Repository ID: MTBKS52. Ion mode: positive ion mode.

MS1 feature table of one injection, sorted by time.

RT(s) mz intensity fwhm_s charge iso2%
238 102.093 2.6e1 11 - -
239 110.019 1.0e1 6 - -
240 435.978 3.9e1 4 - -
240 115.967 1.1e1 11 - -
241 442.132 4.6e1 2 - -
241 432.002 3.5e1 5 - -
242 128.952 4.8e1 5 - -
242 191.142 3.9e1 3 - -
242 111.980 1.6e1 3 - -
242 112.016 1.3e1 15 - -
243 272.114 4.6e1 3 - -
243 618.562 1.8e1 3 - -
243 310.037 2.2e1 3 - -
243 901.133 1.4e1 3 - -
244 568.309 4.6e1 3 - -
244 1151.281 4.1e1 3 - -
244 452.228 3.2e1 3 - -
244 665.068 5.4e1 5 - -
244 445.107 3.8e1 3 - -
244 1154.289 1.1e1 3 - -
245 155.001 1.1e1 4 - -
245 1295.208 3.2e1 2 - -
245 1520.293 2.5e1 3 - -
245 431.246 2.0e1 3 - -
246 640.264 1.3e1 6 - -
246 304.168 2.9e1 4 - -
247 610.261 3.3e1 8 - -
247 102.090 2.2e1 6 - -
247 481.094 1.7e1 3 - -
248 433.101 1.9e1 3 - -
249 773.185 3.8e1 3 - -
249 111.981 1.2e1 4 - -
249 107.067 9.7e0 4 - -
249 593.120 4.4e1 4 - -
249 620.078 2.4e1 5 - -
250 1152.300 1.9e1 2 - -
250 158.002 1.1e1 4 - -
250 445.110 3.2e1 4 - -
250 900.134 1.8e1 4 2 -
251 664.066 5.5e1 4 - -
251 659.085 2.1e1 6 - -
252 159.103 4.3e1 3 - -
252 587.121 2.8e1 4 - -
252 485.223 1.2e1 3 - -
253 636.176 1.1e1 4 - -
253 182.979 1.5e1 4 - -
254 115.962 1.6e1 4 - -
255 611.161 5.3e1 6 - -
255 111.978 1.5e1 4 - -
255 235.553 5.4e1 2 - -
255 169.047 1.3e1 3 - -
256 143.961 9.1e0 6 - -
256 449.110 3.4e1 4 - -
257 529.038 2.9e1 5 - -
257 1211.272 2.6e1 3 - -
257 945.649 1.9e1 3 - -
257 633.115 4.1e1 3 - -
257 595.415 3.9e1 3 - -
257 652.094 2.2e1 3 - -
258 646.084 2.0e1 3 - -
259 737.130 2.5e1 3 - -
259 151.037 1.0e1 6 - -
259 279.168 5.0e1 3 - -
259 577.159 3.6e1 3 - -
259 186.961 2.8e1 10 - -
259 578.141 1.3e1 4 - -
259 114.970 1.1e1 4 - -
259 100.510 9.9e0 6 - -
260 581.161 1.5e1 5 - -
260 154.998 2.4e1 7 - -
260 158.000 1.4e1 12 - -
261 535.145 3.2e1 3 - -
261 102.094 1.7e1 3 - -
261 112.018 1.5e1 4 - -
262 611.159 5.3e1 9 - -
262 115.963 1.0e1 8 - -
262 128.951 4.4e1 18 - -
263 105.034 3.3e1 4 - -
263 812.107 2.6e1 3 1 -
263 516.015 1.8e1 3 - -
263 201.003 1.1e1 4 - -
263 756.186 5.5e1 3 - -
263 147.044 2.4e1 3 - -
263 355.107 2.3e1 4 - -
263 202.084 2.0e1 3 - -
263 102.090 1.9e1 3 - -
264 337.059 3.6e1 4 - -
265 819.186 5.0e1 4 - -
265 623.116 4.4e1 2 - -
265 320.080 3.3e1 4 - -
265 665.095 2.2e1 5 - -
265 177.054 1.9e1 6 - -
265 821.191 1.4e1 4 - -
265 1303.237 5.1e1 3 - -
265 1411.392 3.9e1 2 - -
265 373.247 3.4e1 3 - -
265 1465.281 2.8e1 3 - -
265 835.175 1.5e1 4 - -
265 842.115 1.5e1 4 - -
266 841.130 4.5e1 4 - -
266 840.101 3.7e1 4 - -
266 578.163 1.2e1 4 - -
268 112.013 1.6e1 4 - -
268 612.159 2.7e1 8 - -
268 102.091 2.6e1 20 - -
268 186.960 2.6e1 3 - -
268 678.100 1.7e1 2 - -
268 185.987 1.2e1 7 - -
268 145.932 9.4e0 4 - -
269 736.744 5.2e1 3 3 -
269 737.743 1.9e1 3 - -
270 677.208 1.0e1 4 - -
270 771.204 5.8e1 4 - -
270 374.228 5.1e1 3 - -
271 777.069 3.1e1 3 - -
271 110.020 1.3e1 5 - -
272 580.169 1.9e1 4 - -
272 699.135 1.8e1 3 - -
273 100.507 1.4e1 9 - -
273 637.162 1.5e1 3 - -
274 111.979 1.4e1 4 - -
275 156.961 9.9e0 3 - -
276 597.162 1.9e1 5 - -
276 169.976 1.4e1 6 - -
276 112.013 2.1e1 4 - -
276 756.307 1.6e1 4 - -
277 342.214 3.5e1 3 - -
277 107.072 1.5e1 4 - -
278 186.957 3.5e1 14 - -
278 369.117 3.4e1 3 - -
278 102.094 1.7e1 3 - -
278 112.017 1.5e1 6 - -
279 505.206 4.9e1 4 - -
279 137.064 3.8e1 4 - -
279 607.153 1.0e1 4 - -
279 312.126 5.9e1 3 - -
279 559.162 3.0e1 4 - -
280 670.171 5.0e1 5 - -
280 609.179 4.6e1 4 - -
280 788.203 4.1e1 4 - -
280 157.999 1.7e1 5 - -
281 482.220 1.5e1 4 - -
281 289.989 4.1e1 2 - -
281 344.260 2.8e1 3 - -
281 229.972 2.3e1 4 - -
282 154.996 2.2e1 4 - -
282 584.227 1.9e1 3 - -
283 111.981 1.4e1 6 - -
283 115.962 1.4e1 8 - -
283 201.008 1.1e1 6 - -
284 374.137 1.2e1 3 - -
284 448.104 3.5e1 4 - -
284 736.392 1.1e1 4 - -
284 857.481 1.0e1 4 - -
284 139.993 1.0e1 4 - -
285 169.977 1.3e1 7 - -
285 100.508 1.5e1 8 - -
285 866.954 1.1e1 3 - -
287 787.212 1.7e1 4 - -
287 285.165 1.5e1 5 - -
287 110.020 1.3e1 10 - -
287 114.969 1.2e1 8 - -
287 579.176 1.1e1 5 - -
288 130.970 4.4e1 4 - -
288 111.982 1.8e1 7 - -
288 139.978 1.2e1 4 - -
289 112.964 1.1e1 4 - -
290 207.063 3.2e1 3 - -
290 102.093 2.4e1 6 - -
290 678.083 2.9e1 3 - -
290 500.264 2.0e1 4 - -
290 143.958 1.0e1 7 - -
291 855.135 5.4e1 4 - -
291 854.133 4.5e1 4 - -
291 428.068 3.4e1 3 - -
291 209.149 1.9e1 5 - -
291 165.053 5.1e1 3 - -
291 195.067 3.2e1 4 - -
291 782.677 2.5e1 5 - -
291 1075.166 1.3e1 2 - -
291 178.061 1.3e1 5 - -
291 746.992 1.1e1 4 - -
292 1572.413 3.8e1 3 - -
292 763.168 2.7e1 4 - -
292 1566.338 2.5e1 3 - -
292 1512.415 2.4e1 3 - -
292 479.098 1.6e1 4 - -
292 1624.323 1.3e1 4 - -
292 1541.401 5.7e1 4 1 -
292 649.076 3.0e1 4 - -
292 398.054 1.9e1 4 - -
292 824.631 1.9e1 4 - -
292 764.190 1.2e1 3 - -
292 777.855 1.1e1 4 - -
293 1594.342 5.2e1 4 - -
293 797.657 4.9e1 5 2 -
293 827.131 4.5e1 4 - -
293 1596.344 3.6e1 4 - -
293 776.498 2.2e1 3 - -
293 810.163 1.8e1 5 - -
293 798.674 1.7e1 4 - -
293 871.142 1.3e1 4 - -
293 415.067 1.9e1 3 - -
294 509.128 4.6e1 3 - -
294 625.198 3.2e1 3 - -
294 386.126 2.8e1 3 - -
294 186.953 2.4e1 5 - -
295 578.146 3.3e1 7 - -
295 463.122 2.7e1 3 - -
295 102.093 2.7e1 4 - -
295 569.185 1.1e1 5 - -
295 525.129 1.0e1 4 - -
296 851.267 2.2e1 3 - -
296 677.195 1.8e1 4 - -
297 581.163 3.7e1 4 - -
298 355.118 4.8e1 3 - -
298 567.168 4.7e1 3 - -
298 331.152 3.1e1 4 - -
298 177.054 1.9e1 5 - -
298 102.089 2.1e1 3 - -
298 112.964 1.9e1 6 - -
298 115.967 1.4e1 10 - -
299 594.273 4.2e1 4 - -
299 186.957 3.4e1 5 - -
299 100.509 1.3e1 6 - -
299 145.931 1.3e1 4 - -
300 624.276 3.7e1 12 - -
300 111.517 1.0e1 4 - -
301 438.102 5.6e1 4 - -
301 209.154 3.1e1 4 - -
301 154.997 2.4e1 7 - -
302 439.100 1.5e1 2 - -
302 110.015 1.4e1 6 - -
302 738.100 2.8e1 3 - -
302 112.017 2.2e1 36 - -
303 130.967 5.2e1 13 - -
303 493.132 3.2e1 5 1 -
303 158.002 1.9e1 12 - -
303 656.190 3.0e1 4 - -
303 115.963 1.6e1 5 - -
304 655.195 5.1e1 4 - -
304 559.175 2.5e1 2 - -
304 112.957 1.2e1 4 - -
306 111.980 2.6e1 8 - -
306 169.975 1.6e1 16 - -
306 565.148 1.1e1 3 - -
306 378.232 1.4e1 6 - -
306 171.987 1.0e1 4 - -
307 114.967 1.3e1 3 - -
307 358.267 2.7e1 3 - -
307 147.044 1.1e1 2 - -
307 100.509 1.0e1 4 - -
308 186.952 2.8e1 5 - -
309 802.228 5.0e1 4 - -
309 102.092 2.7e1 23 - -
310 800.171 3.8e1 4 - -
311 154.998 2.7e1 5 - -
311 588.316 1.7e1 4 - -
311 115.965 1.4e1 4 - -
311 639.190 4.8e1 5 - -
312 111.986 2.4e1 6 - -
312 143.952 1.1e1 8 - -
312 130.965 5.1e1 10 - -
312 301.165 2.0e1 3 - -
313 271.066 1.3e1 4 - -
314 209.153 5.2e1 3 - -
314 123.043 2.2e1 2 - -
314 393.190 1.5e1 4 - -
314 139.987 1.3e1 5 - -
314 112.960 1.3e1 6 - -
315 891.176 5.0e1 2 - -
315 875.186 3.0e1 4 - -
316 154.992 2.5e1 3 - -
316 862.176 2.5e1 4 - -
317 1351.323 3.4e1 2 - -
317 876.146 2.1e1 3 - -
317 589.077 2.5e1 5 - -
317 157.998 9.1e0 4 - -
318 1478.386 1.7e1 3 - -
318 541.118 1.2e1 4 - -
318 1530.284 4.6e1 4 1 -
318 354.096 3.6e1 5 - -
318 115.967 2.0e1 7 - -
318 1249.325 1.5e1 3 - -
319 525.117 3.3e1 5 - -
319 633.082 3.1e1 4 - -
319 509.140 2.0e1 6 - -
320 301.070 2.8e1 3 - -
320 558.067 1.6e1 4 - -
320 143.955 1.1e1 7 - -
321 139.987 1.2e1 7 - -
322 815.203 3.4e1 6 - -
322 115.963 1.6e1 3 - -
322 177.123 1.2e1 5 - -
323 223.137 2.8e1 3 - -
323 285.173 1.1e1 7 - -
324 185.986 1.1e1 6 - -
324 835.259 3.3e1 4 - -
325 836.283 1.7e1 7 - -
325 128.952 5.8e1 48 - -
325 143.961 1.1e1 5 - -
327 775.217 1.6e1 5 - -
327 112.516 1.0e1 3 - -
327 156.968 1.0e1 5 - -
328 659.193 4.1e1 3 1 -
328 130.967 5.8e1 27 - -
328 283.153 3.9e1 4 - -
328 159.969 1.6e1 5 - -
329 182.971 1.9e1 5 - -
329 463.120 1.7e1 4 - -
329 685.177 4.6e1 6 - -
329 102.091 3.1e1 7 - -
330 744.209 5.1e1 4 - -
330 741.206 2.4e1 5 - -
330 509.122 1.3e1 8 - -
330 169.974 1.5e1 5 - -
331 746.198 3.8e1 5 - -
332 772.205 4.7e1 6 - -
332 963.259 2.1e1 5 - -
332 515.146 5.9e1 5 1 -
332 714.203 4.9e1 4 - -
333 186.957 3.7e1 24 - -
333 447.215 1.7e1 8 - -
333 285.173 3.0e1 4 - -
333 111.984 2.1e1 3 - -
333 755.271 1.2e1 3 - -
334 171.991 1.0e1 4 - -
334 715.178 5.8e1 5 - -
334 803.217 2.5e1 4 - -
334 717.197 1.6e1 3 - -
335 595.283 3.3e1 4 - -
335 681.210 1.0e1 3 - -
335 111.979 1.9e1 4 - -
335 271.186 1.5e1 6 - -
336 110.017 2.1e1 30 - -
336 145.934 9.4e0 6 - -
337 719.203 5.0e1 5 - -
337 102.090 2.9e1 5 - -
337 201.006 1.8e1 3 - -
337 158.006 1.3e1 5 - -
338 468.231 5.2e1 5 - -
338 111.983 1.9e1 8 - -
338 143.964 1.2e1 9 - -
338 720.226 2.0e1 6 - -
338 997.285 1.3e1 3 - -
339 720.210 3.8e1 3 - -
339 115.966 2.3e1 16 - -
339 157.999 1.3e1 6 - -
340 771.243 3.7e1 3 - -
340 110.015 2.1e1 5 - -
340 154.995 4.3e1 3 - -
340 130.004 1.0e1 2 - -
341 437.154 2.7e1 4 - -
341 177.052 1.3e1 4 - -
341 803.232 4.4e1 4 1 -
341 493.129 3.9e1 8 - -
341 770.187 1.2e1 4 - -
342 740.181 2.2e1 6 - -
342 114.973 1.2e1 5 - -
343 285.170 4.5e1 5 - -
343 169.975 1.6e1 3 - -
344 171.995 1.3e1 4 - -
344 143.959 1.2e1 8 - -
344 112.956 1.4e1 3 - -
345 159.967 1.4e1 4 - -
346 112.015 3.0e1 23 - -
346 154.996 2.7e1 4 - -
346 102.093 2.7e1 7 - -
347 213.147 5.6e1 4 - -
347 112.515 9.9e0 6 - -
347 158.003 1.4e1 3 - -
347 139.962 1.3e1 5 - -
348 412.034 3.3e1 4 - -
348 139.984 1.6e1 5 - -
349 111.979 2.1e1 6 - -
349 171.992 1.4e1 6 - -
350 1122.989 3.3e1 6 - -
350 754.257 1.0e1 3 - -
351 219.104 3.3e1 3 - -
351 873.721 1.7e1 2 - -
351 269.074 2.5e1 3 - -
352 210.022 3.7e1 3 - -
352 227.027 3.0e1 3 - -
353 142.961 1.1e1 4 - -
353 171.147 1.7e1 5 - -
355 139.040 5.5e1 3 - -
355 233.986 2.2e1 4 - -
355 358.143 3.8e1 5 - -
355 121.028 3.8e1 4 - -
355 309.207 1.4e1 4 - -
355 110.020 1.4e1 4 - -
355 461.214 1.1e1 4 - -
356 154.997 3.2e1 9 - -
356 100.508 1.9e1 28 - -
356 130.965 5.1e1 9 - -
356 102.091 2.6e1 11 - -
356 340.125 1.5e1 2 - -
356 114.974 1.1e1 10 - -
357 1572.444 1.1e1 3 - -
358 341.146 1.8e1 5 - -
